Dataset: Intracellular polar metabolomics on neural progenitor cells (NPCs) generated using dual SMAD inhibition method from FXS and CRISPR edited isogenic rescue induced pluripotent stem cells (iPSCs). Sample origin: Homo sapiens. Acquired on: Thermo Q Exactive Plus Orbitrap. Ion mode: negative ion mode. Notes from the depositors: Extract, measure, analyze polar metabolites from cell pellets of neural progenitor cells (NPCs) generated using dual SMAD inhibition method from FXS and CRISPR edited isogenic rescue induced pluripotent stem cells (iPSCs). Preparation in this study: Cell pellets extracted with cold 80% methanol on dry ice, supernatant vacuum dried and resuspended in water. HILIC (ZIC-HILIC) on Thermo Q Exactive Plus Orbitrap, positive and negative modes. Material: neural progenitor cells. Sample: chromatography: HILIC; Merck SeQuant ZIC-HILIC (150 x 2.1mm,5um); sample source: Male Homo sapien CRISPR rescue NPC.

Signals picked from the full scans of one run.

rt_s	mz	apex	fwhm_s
750	320.118	8.1e4	9
750	440.022	1.4e5	17
750	302.075	9.1e4	19
751	380.029	5.4e5	20
751	424.037	3.1e5	25
751	159.527	2.7e5	13
751	302.038	2.4e5	18
751	80.016	1.4e5	17
751	150.041	9.1e4	203
751	134.041	8.7e4	6
751	152.071	8.6e4	17
751	136.039	8.0e4	236
751	641.133	5.0e5	13
751	418.041	1.9e5	16
751	363.022	8.3e4	27
751	302.029	8.3e4	19
751	423.040	8.0e4	27
751	632.239	6.8e4	22
753	663.116	1.5e5	12
753	151.062	8.4e4	16
753	75.513	8.3e4	17
753	342.044	3.6e5	16
753	649.119	1.1e5	13
753	381.032	8.4e4	23
753	418.029	6.3e4	20
754	196.061	5.1e5	23
754	172.061	3.6e5	36
754	419.988	2.0e5	13
754	459.996	1.9e5	25
754	242.055	1.1e5	19
754	328.048	1.0e5	26
754	285.045	1.0e5	19
754	128.526	7.5e4	12
754	240.064	6.9e4	19
754	81.033	6.5e4	33
754	320.032	6.5e4	20
754	153.066	6.4e4	12
755	134.051	9.5e4	46
756	458.007	6.5e4	27
756	462.005	6.3e4	19
758	94.976	1.2e5	13
758	153.055	7.3e4	45
760	204.088	8.3e4	17
760	185.046	8.2e4	17
760	140.045	7.3e4	6
761	502.014	4.7e5	32
762	579.992	1.7e5	33
763	501.018	1.2e5	36
763	134.041	9.2e4	9
764	132.019	1.4e5	13
764	89.013	1.3e5	14
764	135.019	1.1e5	29
764	176.057	1.1e5	17
764	226.073	1.1e5	12
764	142.040	9.8e4	14
764	211.073	9.8e4	49
764	155.035	9.6e4	16
764	158.071	9.2e4	12
764	190.061	8.1e4	12
764	176.082	7.7e4	17
764	162.030	7.7e4	17
764	218.068	7.3e4	10
764	267.100	6.8e4	10
764	408.891	9.4e4	102
767	374.846	1.8e5	67
768	296.870	1.5e5	68
768	176.046	1.1e5	17
768	149.035	9.2e4	17
768	199.073	9.1e4	17
768	126.018	7.9e4	39
768	155.045	6.8e4	19
770	157.030	7.8e4	67
770	434.813	6.6e4	69
771	236.903	3.8e5	82
771	196.894	1.7e5	59
772	314.880	4.7e5	76
776	176.935	3.4e5	83
776	88.987	9.8e4	159
776	134.040	9.6e4	6
777	194.946	3.8e5	88
777	158.126	7.1e4	17
779	133.050	5.9e5	33
779	131.081	3.4e5	20
779	74.992	1.7e5	67
779	153.055	6.5e4	27
780	117.927	7.6e4	23
780	306.077	2.1e5	197
782	133.051	5.4e5	9
782	89.013	1.3e5	16
782	141.066	7.5e4	7
782	179.034	7.5e4	19
782	192.911	7.1e4	20
783	153.030	7.2e4	9
783	111.044	7.2e4	81
784	391.869	1.8e5	119
784	203.093	6.7e4	9
785	450.836	1.4e5	105
786	313.891	5.5e5	138
786	408.880	4.6e5	123
786	254.991	2.7e5	122
786	295.880	1.5e5	119
786	167.034	6.5e4	10
786	468.846	1.6e5	107
786	408.891	7.4e4	4
787	122.975	6.7e4	26
789	94.982	1.2e5	9
789	152.926	6.4e4	9
789	253.924	4.5e5	140
790	176.943	2.2e5	140
792	157.051	6.1e5	17
792	120.056	6.1e5	41
792	130.040	5.6e5	17
792	90.008	5.3e5	19
792	175.062	4.6e5	39
792	186.078	4.1e5	39
792	149.046	3.5e5	17
792	162.066	3.5e5	17
792	144.056	2.7e5	23
792	160.051	2.7e5	17
792	116.024	2.3e5	17
792	214.073	2.0e5	19
792	150.030	1.9e5	10
792	173.082	1.9e5	41
792	120.019	1.9e5	17
792	188.057	1.8e5	23
792	213.089	1.7e5	39
792	178.062	1.5e5	16
792	134.071	1.4e5	41
792	185.082	1.3e5	17
792	132.019	1.3e5	17
792	176.046	1.3e5	17
792	96.055	1.2e5	32
792	200.093	1.1e5	25
792	205.072	1.1e5	56
792	164.082	1.1e5	52
792	199.073	1.1e5	17
792	110.043	1.1e5	10
792	212.094	1.1e5	75
792	149.035	9.8e4	19
792	135.066	9.7e4	17
792	142.040	9.7e4	17
792	191.093	9.4e4	13
792	203.093	9.4e4	6
792	170.046	9.1e4	43
792	162.030	8.8e4	20
792	155.035	7.9e4	17
792	122.043	7.3e4	17
792	155.045	7.0e4	6
792	178.072	6.8e4	30
792	94.040	6.8e4	7
792	190.061	6.7e4	6
792	93.045	6.5e4	6
792	79.029	6.3e4	9
792	374.856	6.3e4	136
793	108.019	5.4e5	7
793	82.040	4.2e5	10
793	94.003	2.2e5	7
793	138.030	1.5e5	9
793	147.029	1.3e5	42
793	140.045	1.3e5	10
793	161.082	1.3e5	39
793	162.078	1.3e5	16
793	165.077	1.2e5	7
793	177.041	1.1e5	12
793	76.003	1.1e5	7
793	172.051	1.0e5	17
793	100.003	9.9e4	17
793	137.046	9.8e4	7
793	104.024	9.0e4	6
793	98.035	8.9e4	9
793	151.061	8.8e4	35
793	97.003	8.4e4	6
793	213.078	7.9e4	36
793	181.050	7.5e4	249
793	153.030	7.3e4	7
793	182.046	7.1e4	6
793	95.060	6.5e4	13
793	185.154	6.5e4	35
796	348.912	3.5e5	133
796	236.910	3.5e5	138
796	254.921	3.4e5	139
796	94.982	1.4e5	38
796	504.868	1.2e5	127
796	270.935	1.0e5	126
796	134.052	9.8e4	33
796	410.879	9.5e4	162
796	117.927	7.8e4	25
796	179.034	7.4e4	14
796	192.911	6.2e4	23
797	235.913	5.7e5	136
797	175.946	3.4e5	145
797	195.905	2.1e5	61
797	486.857	1.6e5	106
797	272.884	1.3e5	53
799	196.975	2.0e5	12
799	373.858	1.5e5	121
799	102.026	7.8e4	6
800	274.873	1.1e5	55
800	156.935	1.0e5	111
802	89.013	1.3e5	12
802	158.035	1.2e5	38
802	140.045	1.2e5	10
802	135.019	1.0e5	12
802	146.054	9.5e4	29
802	158.071	8.4e4	30
802	190.061	8.3e4	7
802	213.078	8.3e4	12
802	218.068	7.9e4	10
802	141.066	7.0e4	17
802	115.029	7.0e4	6
802	167.057	6.5e4	10
803	133.051	4.9e5	14
803	94.003	1.2e5	9
803	296.878	9.7e4	126
803	204.088	9.2e4	10
803	172.051	7.9e4	10
803	203.093	7.0e4	10
805	184.985	1.5e5	125
805	155.045	6.9e4	9
806	236.918	1.0e5	130
808	432.825	1.4e5	120
808	171.077	6.5e4	10
809	74.992	1.5e5	6
809	176.950	1.0e5	129
809	185.154	7.0e4	29
809	150.055	6.4e4	30
810	124.006	7.1e4	9
812	114.932	1.2e5	14
812	486.875	1.2e5	36
813	449.106	4.6e5	23
813	170.081	7.4e4	94
813	153.030	7.0e4	29
815	133.051	3.6e5	9
815	314.888	3.3e5	139
815	124.972	1.5e5	17
815	163.049	8.6e4	140
815	172.051	6.3e4	7
819	74.992	1.5e5	10
822	135.011	1.1e5	209
822	254.928	1.1e5	127
822	409.879	9.7e4	123
822	134.041	8.9e4	13
825	426.890	2.1e5	129
825	134.052	8.1e4	10
825	332.969	7.4e4	123
825	132.029	6.2e4	17
832	137.046	1.0e5	7
832	199.073	8.4e4	19
832	203.093	8.3e4	13
832	146.054	7.7e4	7
832	142.040	7.2e4	16
832	190.061	6.6e4	9
832	158.126	6.6e4	42
834	158.035	1.1e5	10
834	135.019	9.9e4	14
834	151.062	7.9e4	16
834	176.082	7.9e4	7
834	162.030	7.7e4	30
834	177.041	7.0e4	26
834	155.035	6.7e4	7
834	191.093	6.6e4	16
835	140.045	9.4e4	13
835	162.078	8.8e4	10
835	79.029	6.3e4	6
837	76.003	9.1e4	13
841	80.964	5.7e5	85
841	138.940	9.3e4	122
841	126.019	7.3e4	16
841	167.956	6.5e4	26
842	152.926	6.7e4	29
843	486.877	2.0e5	33
844	335.063	6.5e4	188
848	213.078	8.8e4	51
848	204.088	7.5e4	9
850	133.051	4.9e5	9
850	339.200	3.4e5	222
850	149.046	3.3e5	26
850	135.019	9.4e4	6
850	84.019	8.5e4	6
850	151.061	8.5e4	6
850	126.019	7.9e4	7
850	137.071	6.8e4	39
850	172.051	6.8e4	6
851	122.060	6.6e4	7
852	297.153	3.3e5	217
852	248.080	1.9e5	179
855	119.024	3.6e5	36
855	201.078	2.3e5	56
855	174.066	2.0e5	36
855	183.067	1.8e5	29
855	89.013	1.7e5	33
855	147.030	1.6e5	72
855	156.056	1.5e5	35
855	158.035	1.5e5	35
855	211.073	1.4e5	56
855	212.094	1.4e5	35
855	142.040	1.4e5	26
855	199.073	1.3e5	17
855	164.082	1.2e5	62
855	149.035	1.2e5	48
855	147.055	1.1e5	45
855	158.071	1.1e5	38
855	162.030	1.1e5	16
855	190.061	9.1e4	22
855	212.057	9.1e4	6
855	218.068	8.5e4	28
855	122.043	7.9e4	58
855	215.093	7.4e4	23
855	167.045	6.8e4	10
855	258.100	6.5e4	4
857	158.046	2.2e5	58
858	390.881	8.9e4	216
858	91.039	7.9e4	81
858	154.050	6.9e4	67
860	108.019	5.3e5	12
860	147.067	4.8e5	19
860	110.035	3.6e5	12
860	138.066	2.0e5	12
860	152.045	2.0e5	12
860	138.030	1.6e5	9
860	108.055	1.6e5	12
860	94.003	1.4e5	9
860	140.045	1.4e5	12
860	146.054	1.3e5	10
860	162.078	1.1e5	12
860	84.019	1.1e5	7
860	151.061	9.5e4	9
860	104.024	8.1e4	7
860	157.030	7.5e4	71
860	154.061	7.2e4	10
860	217.073	6.9e4	10
861	171.067	6.2e5	36
861	159.067	6.1e5	29
861	105.045	5.6e5	36
861	124.050	4.4e5	12
861	150.066	4.4e5	36
861	93.008	4.4e5	19
861	189.077	3.4e5	52
861	202.073	3.2e5	43
861	173.046	3.2e5	29
861	164.046	2.8e5	12
861	135.030	2.8e5	158
861	177.077	2.6e5	29
861	198.078	2.4e5	54
861	146.071	2.4e5	43
861	190.073	2.4e5	29
861	162.955	2.0e5	182
861	228.089	1.6e5	41
861	213.089	1.6e5	36
861	205.073	1.4e5	29
861	200.094	1.4e5	46
861	76.003	1.3e5	7
861	176.046	1.3e5	36
861	203.093	1.3e5	33
861	135.067	1.2e5	10
861	165.077	1.2e5	12
861	137.046	1.1e5	7
861	191.093	1.1e5	38
861	170.046	8.2e4	68
861	126.019	8.1e4	9
861	174.961	6.5e4	54
863	136.947	1.6e5	187
863	111.936	7.9e4	190
863	141.937	7.8e4	78
866	74.992	1.7e5	54
867	94.003	2.0e5	14
867	199.073	8.7e4	14
867	178.072	7.9e4	71
868	132.029	6.8e4	13
871	94.976	1.1e5	17
871	134.041	8.8e4	6
871	185.046	8.7e4	52
871	171.077	6.3e4	6
873	191.057	1.6e5	64
873	138.030	1.4e5	16
873	136.942	1.4e5	125
873	146.054	1.0e5	14
873	98.035	9.1e4	13
873	153.030	8.5e4	48
873	76.003	7.9e4	12
873	100.003	7.6e4	29
873	176.082	7.1e4	13
873	137.071	6.7e4	16
873	111.044	6.6e4	22
874	137.046	8.8e4	14
874	84.019	6.5e4	13
876	153.066	6.9e4	20
877	152.034	6.7e4	85
879	133.050	5.6e5	61
879	177.041	1.1e5	29
879	131.044	9.8e4	214
879	217.073	9.0e4	16
879	190.061	8.9e4	7
879	336.899	7.5e4	210
879	167.956	7.0e4	23
879	154.061	6.5e4	12
881	94.976	1.3e5	16
881	138.943	7.9e4	23
883	186.517	1.6e5	25
884	134.052	9.1e4	14
